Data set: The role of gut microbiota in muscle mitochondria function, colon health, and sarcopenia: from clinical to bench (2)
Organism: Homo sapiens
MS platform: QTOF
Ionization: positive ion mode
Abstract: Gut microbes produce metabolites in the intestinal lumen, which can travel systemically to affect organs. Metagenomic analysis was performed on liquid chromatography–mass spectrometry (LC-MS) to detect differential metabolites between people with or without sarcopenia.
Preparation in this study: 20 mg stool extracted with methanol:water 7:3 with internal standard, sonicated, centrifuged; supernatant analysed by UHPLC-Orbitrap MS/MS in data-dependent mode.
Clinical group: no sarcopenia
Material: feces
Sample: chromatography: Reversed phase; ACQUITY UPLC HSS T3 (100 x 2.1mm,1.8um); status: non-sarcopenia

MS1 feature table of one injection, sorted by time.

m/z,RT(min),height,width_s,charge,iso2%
407.241,6.44,4.8e2,2,-,-
611.282,6.44,3.6e2,3,-,-
94.041,6.44,3.4e2,10,-,-
241.180,6.45,5.2e2,64,-,-
453.281,6.45,4.3e2,11,-,-
338.967,6.45,2.9e2,6,-,-
285.124,6.45,2.9e2,3,-,-
360.237,6.46,2.8e2,6,-,-
155.070,6.46,4.4e2,69,-,-
89.060,6.46,2.4e2,4,-,-
464.322,6.47,7.3e2,5,-,-
299.091,6.47,4.6e2,2,-,-
469.277,6.48,1.2e3,7,1,-
419.133,6.49,8.8e2,3,-,-
409.256,6.49,4.6e2,13,-,-
325.200,6.50,2.9e2,6,-,-
263.162,6.52,5.1e2,51,-,-
223.170,6.53,4.6e2,91,-,-
319.190,6.57,3.8e2,15,-,-
233.153,6.58,6.0e2,4,-,-
109.101,6.58,5.5e2,17,-,-
446.310,6.59,8.1e2,4,-,-
452.270,6.59,5.1e2,11,-,-
359.257,6.59,3.3e2,2,-,-
195.138,6.60,6.3e2,12,-,-
277.216,6.60,3.9e2,8,-,-
362.325,6.60,2.7e2,2,-,-
251.180,6.61,6.4e2,9,-,-
288.160,6.61,6.0e2,3,-,-
175.149,6.62,6.4e2,6,-,-
333.242,6.62,4.6e2,24,-,-
211.170,6.64,7.4e2,9,-,-
193.158,6.64,7.2e2,7,-,-
95.086,6.65,8.3e2,13,-,-
157.974,6.65,3.5e2,13,-,-
395.276,6.65,6.4e2,6,-,-
291.195,6.65,2.9e2,3,-,-
296.230,6.66,3.2e2,14,-,-
158.154,6.69,5.4e2,3,-,-
456.368,6.69,4.8e2,2,-,-
411.273,6.70,4.8e2,13,-,-
275.200,6.72,3.2e2,3,-,-
262.982,6.72,2.5e2,5,-,-
328.248,6.73,6.4e2,60,-,-
462.305,6.73,4.0e2,8,-,-
364.269,6.74,3.7e2,17,-,-
369.225,6.78,3.1e2,13,-,-
349.199,6.79,4.1e2,9,-,-
316.284,6.80,3.7e2,3,-,-
99.044,6.80,2.6e2,3,-,-
338.967,6.80,2.5e2,5,-,-
355.284,6.80,7.1e2,4,-,-
337.275,6.80,3.9e2,3,-,-
104.993,6.80,2.7e2,6,-,-
391.245,6.82,9.6e2,12,-,-
462.305,6.82,2.9e2,4,-,-
262.981,6.82,2.8e2,3,-,-
315.232,6.83,4.5e2,30,-,-
255.195,6.84,4.2e2,44,-,-
269.212,6.85,2.7e2,6,-,-
467.260,6.85,6.0e2,17,-,-
97.065,6.87,2.9e2,3,-,-
373.273,6.90,1.3e3,4,1,-
355.263,6.90,1.2e3,3,-,-
335.183,6.90,4.9e2,2,-,-
431.277,6.90,4.3e2,2,-,-
301.180,6.91,9.7e2,3,-,-
165.091,6.91,5.8e2,3,-,-
277.179,6.92,5.9e2,5,-,-
295.190,6.93,4.2e2,4,-,-
411.271,6.94,4.5e2,2,-,-
369.225,6.95,3.0e2,14,-,-
449.251,6.95,4.4e2,4,-,-
432.310,6.97,4.4e2,2,-,-
267.195,6.98,3.2e2,7,-,-
305.173,6.98,3.0e2,6,-,-
265.073,7.00,4.8e2,3,-,-
341.058,7.00,4.1e2,2,-,-
349.198,7.00,3.6e2,11,-,-
203.142,7.01,6.0e2,2,-,-
396.279,7.01,3.1e2,2,-,-
333.203,7.02,6.9e2,71,-,-
467.261,7.02,5.6e2,7,-,-
285.076,7.02,5.4e2,3,-,-
237.185,7.02,4.9e2,11,-,-
403.138,7.02,4.7e2,2,-,-
104.993,7.04,3.4e2,7,-,-
247.169,7.05,8.2e2,4,-,-
347.183,7.05,8.1e2,4,-,-
324.290,7.05,3.9e2,4,-,-
325.201,7.05,3.0e2,5,-,-
373.274,7.05,4.4e2,2,-,-
409.255,7.05,3.7e2,8,-,-
281.247,7.06,4.3e2,5,-,-
407.240,7.07,6.5e2,13,-,-
155.107,7.07,4.3e2,7,-,-
332.279,7.08,6.2e2,3,-,-
109.101,7.08,4.0e2,10,-,-
367.246,7.09,5.3e2,7,-,-
409.236,7.09,4.0e2,3,-,-
388.305,7.09,7.1e2,8,-,-
203.142,7.09,6.8e2,2,-,-
253.216,7.09,6.6e2,31,-,-
193.122,7.09,3.8e2,7,-,-
241.179,7.09,2.4e2,7,-,-
189.091,7.10,8.0e2,3,-,-
364.269,7.10,3.7e2,32,-,-
470.383,7.14,5.9e2,4,-,-
253.180,7.14,4.9e2,7,-,-
211.133,7.14,2.6e2,2,-,-
353.267,7.15,8.0e2,5,-,-
335.258,7.15,3.0e2,3,-,-
235.169,7.16,4.8e2,14,-,-
346.259,7.17,7.4e2,59,-,-
450.321,7.17,5.1e2,2,-,-
404.300,7.17,4.9e2,4,-,-
337.235,7.18,5.7e2,6,-,-
158.997,7.18,3.8e2,16,-,-
293.210,7.19,1.0e3,39,-,-
288.290,7.19,8.6e2,6,-,-
297.242,7.19,3.5e2,9,-,-
413.266,7.22,8.6e2,3,-,-
237.185,7.22,2.9e2,16,-,-
373.274,7.24,3.4e2,3,-,-
369.225,7.24,2.9e2,7,-,-
388.305,7.25,3.6e2,3,-,-
130.160,7.25,3.3e2,14,-,-
258.279,7.28,5.1e2,4,-,-
99.044,7.29,2.6e2,5,-,-
451.266,7.29,8.8e2,5,-,-
313.237,7.29,3.2e2,4,-,-
277.216,7.30,3.7e2,2,-,-
446.311,7.30,3.0e2,4,-,-
390.357,7.32,9.6e2,4,-,-
195.138,7.33,7.4e2,7,-,-
331.226,7.34,4.0e2,2,-,-
411.269,7.34,3.1e2,7,-,-
233.154,7.34,6.6e2,2,-,-
449.250,7.34,6.1e2,4,-,-
305.210,7.34,5.1e2,3,-,-
349.236,7.34,3.3e2,3,-,-
437.193,7.35,1.2e3,3,-,-
211.133,7.35,7.5e2,3,-,-
315.253,7.35,6.2e2,3,-,-
119.085,7.35,5.7e2,2,-,-
432.237,7.35,5.2e2,2,-,-
425.230,7.35,4.7e2,4,-,-
389.230,7.35,4.3e2,2,-,-
337.235,7.36,7.4e2,4,-,-
279.232,7.36,4.0e2,3,-,-
297.242,7.37,5.8e2,4,-,-
369.263,7.37,4.1e2,6,-,-
213.149,7.38,3.1e2,3,-,-
351.252,7.39,4.7e2,9,-,-
319.154,7.39,3.0e2,2,-,-
391.245,7.39,7.6e2,7,-,-
203.143,7.39,7.2e2,3,-,-
262.982,7.39,4.1e2,17,-,-
163.133,7.40,4.8e2,44,-,-
330.264,7.41,7.1e2,3,-,-
158.997,7.41,3.2e2,15,-,-
286.144,7.42,1.2e3,3,-,-
371.279,7.42,4.0e2,2,-,-
209.154,7.42,3.9e2,7,-,-
327.008,7.42,3.3e2,3,-,-
94.041,7.43,3.8e2,54,-,-
338.968,7.43,3.7e2,16,-,-
321.240,7.43,3.4e2,10,-,-
286.274,7.44,4.4e2,11,-,-
369.133,7.45,8.6e2,4,-,-
357.279,7.45,3.5e2,2,-,-
286.238,7.47,3.3e2,13,-,-
269.211,7.48,8.9e2,22,-,-
107.967,7.48,2.6e2,5,-,-
228.196,7.49,2.5e2,2,-,-
428.300,7.49,5.1e2,3,-,-
517.349,7.50,4.9e2,8,-,-
581.238,7.50,3.9e2,2,-,-
337.233,7.51,4.5e2,4,-,-
379.284,7.52,4.1e2,6,-,-
409.255,7.54,1.1e3,4,-,-
337.236,7.54,4.9e2,3,-,-
155.070,7.54,4.3e2,10,-,-
282.279,7.54,1.1e3,3,-,-
375.289,7.54,3.8e2,2,-,-
675.540,7.56,4.8e2,2,-,-
421.316,7.57,4.9e2,2,-,-
751.509,7.58,8.4e2,2,1,-
345.158,7.58,4.7e2,2,-,-
339.159,7.60,5.4e2,2,-,-
389.229,7.60,3.7e2,12,-,-
375.252,7.62,7.4e2,2,-,-
321.239,7.62,4.2e2,8,-,-
436.274,7.62,2.7e2,2,-,-
277.179,7.63,6.1e2,2,-,-
517.348,7.63,4.3e2,5,-,-
426.261,7.64,4.3e2,2,-,-
441.336,7.64,3.8e2,2,-,-
314.269,7.64,3.0e2,6,-,-
195.137,7.64,2.6e2,4,-,-
